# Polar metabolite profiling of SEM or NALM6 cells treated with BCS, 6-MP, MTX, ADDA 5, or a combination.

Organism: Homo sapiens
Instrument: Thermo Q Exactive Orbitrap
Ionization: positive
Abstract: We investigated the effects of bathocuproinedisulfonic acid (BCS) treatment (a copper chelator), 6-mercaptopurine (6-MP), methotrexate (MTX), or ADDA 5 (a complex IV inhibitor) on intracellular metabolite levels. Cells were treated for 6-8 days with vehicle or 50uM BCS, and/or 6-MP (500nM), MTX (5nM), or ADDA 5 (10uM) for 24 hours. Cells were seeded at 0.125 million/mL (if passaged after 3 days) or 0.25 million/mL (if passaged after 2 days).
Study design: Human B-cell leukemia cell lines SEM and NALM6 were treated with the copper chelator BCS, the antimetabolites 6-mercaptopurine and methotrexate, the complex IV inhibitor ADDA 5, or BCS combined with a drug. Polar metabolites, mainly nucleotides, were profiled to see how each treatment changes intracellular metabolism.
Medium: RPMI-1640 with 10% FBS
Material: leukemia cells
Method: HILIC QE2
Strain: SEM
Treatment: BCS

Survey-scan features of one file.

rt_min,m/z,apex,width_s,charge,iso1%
11.82,274.067,1.6e5,13,-,-
11.85,740.010,3.3e5,15,1,29
11.85,386.080,3.3e5,12,-,-
11.85,387.064,2.9e5,52,-,-
11.85,268.066,2.1e5,22,-,-
11.87,129.018,3.3e5,37,-,-
11.87,598.000,3.2e5,21,1,26
11.87,233.027,3.1e5,12,-,-
11.87,302.098,3.1e5,15,-,-
11.87,618.073,2.7e5,28,-,-
11.87,172.024,2.5e5,34,-,-
11.87,211.019,2.1e5,24,-,-
11.87,706.082,1.9e5,13,-,-
11.87,446.093,1.5e5,13,-,-
11.90,613.158,4.4e5,16,1,29
11.90,443.052,4.2e5,13,-,-
11.90,238.038,2.8e5,12,-,-
11.90,226.035,2.5e5,12,-,-
11.90,617.822,2.2e5,40,-,-
11.90,437.091,2.0e5,21,-,-
11.92,229.046,1.4e6,39,1,10
11.92,244.045,8.6e5,13,1,10
11.92,338.071,5.3e5,21,-,-
11.92,360.053,2.6e5,27,-,-
11.92,323.046,2.3e5,12,-,-
11.92,220.093,2.2e5,13,-,-
11.92,240.050,2.2e5,15,-,-
11.92,354.103,1.5e5,27,-,-
11.95,123.040,1.6e6,15,1,11
11.95,199.033,1.6e6,6,-,-
11.95,303.082,1.4e6,6,-,-
11.95,319.077,1.4e6,12,-,-
11.95,293.097,1.2e6,6,-,-
11.95,239.066,1.1e6,6,-,-
11.95,260.076,1.0e6,6,-,-
11.95,84.044,9.9e5,6,-,-
11.95,195.077,9.8e5,7,-,-
11.95,88.076,9.7e5,646,-,-
11.95,259.092,9.5e5,6,-,-
11.95,263.087,8.4e5,6,-,-
11.95,203.066,8.1e5,6,-,-
11.95,164.103,7.9e5,6,-,-
11.95,195.025,7.5e5,12,1,8
11.95,214.071,7.0e5,6,-,-
11.95,141.066,6.6e5,6,-,-
11.95,171.077,6.4e5,9,-,-
11.95,320.108,6.2e5,13,-,-
11.95,233.077,5.9e5,6,-,-
11.95,305.098,5.5e5,6,-,-
11.95,132.066,5.4e5,6,-,-
11.95,339.103,5.3e5,7,-,-
11.95,191.066,5.3e5,6,-,-
11.95,242.066,5.0e5,6,-,-
11.95,111.092,4.9e5,6,-,-
11.95,185.056,4.8e5,6,-,-
11.95,176.103,4.6e5,57,-,-
11.95,196.061,4.6e5,6,-,-
11.95,184.108,4.5e5,6,-,-
11.95,112.039,4.4e5,6,-,-
11.95,214.091,4.3e5,16,-,-
11.95,88.039,4.3e5,6,-,-
11.95,138.055,4.1e5,6,-,-
11.95,111.055,4.1e5,6,-,-
11.95,155.082,4.1e5,6,-,-
11.95,186.077,4.0e5,6,-,-
11.95,258.061,4.0e5,6,-,-
11.95,239.139,3.9e5,214,-,-
11.95,174.998,3.9e5,21,-,-
11.95,149.071,3.7e5,6,-,-
11.95,285.071,3.6e5,6,-,-
11.95,261.072,3.5e5,9,-,-
11.95,155.045,3.5e5,7,-,-
11.95,184.082,3.5e5,6,-,-
11.95,172.061,3.4e5,10,-,-
11.95,289.066,3.4e5,15,-,-
11.95,267.118,3.3e5,7,-,-
11.95,137.071,3.3e5,6,-,-
11.95,116.071,3.1e5,7,-,-
11.95,273.071,3.1e5,9,-,-
11.95,301.066,2.8e5,13,-,-
11.95,506.076,2.7e5,9,-,-
11.95,139.050,2.5e5,6,-,-
11.95,194.118,2.5e5,6,-,-
11.95,286.055,2.4e5,21,-,-
11.95,127.050,2.4e5,10,-,-
11.95,300.070,2.1e5,7,-,-
11.95,369.054,2.0e5,13,-,-
11.95,272.087,2.0e5,12,-,-
11.95,168.066,1.9e5,10,-,-
11.95,167.045,1.9e5,7,-,-
11.95,190.108,1.9e5,6,-,-
11.95,269.038,1.8e5,16,-,-
11.95,124.024,1.6e5,10,-,-
11.95,200.041,1.5e5,10,-,-
11.95,211.035,1.5e5,16,-,-
11.95,96.044,1.4e5,9,-,-
11.97,348.056,7.7e5,21,1,15
11.97,164.067,7.4e5,16,-,-
11.97,619.166,4.7e5,13,1,21
11.97,82.014,2.3e5,15,-,-
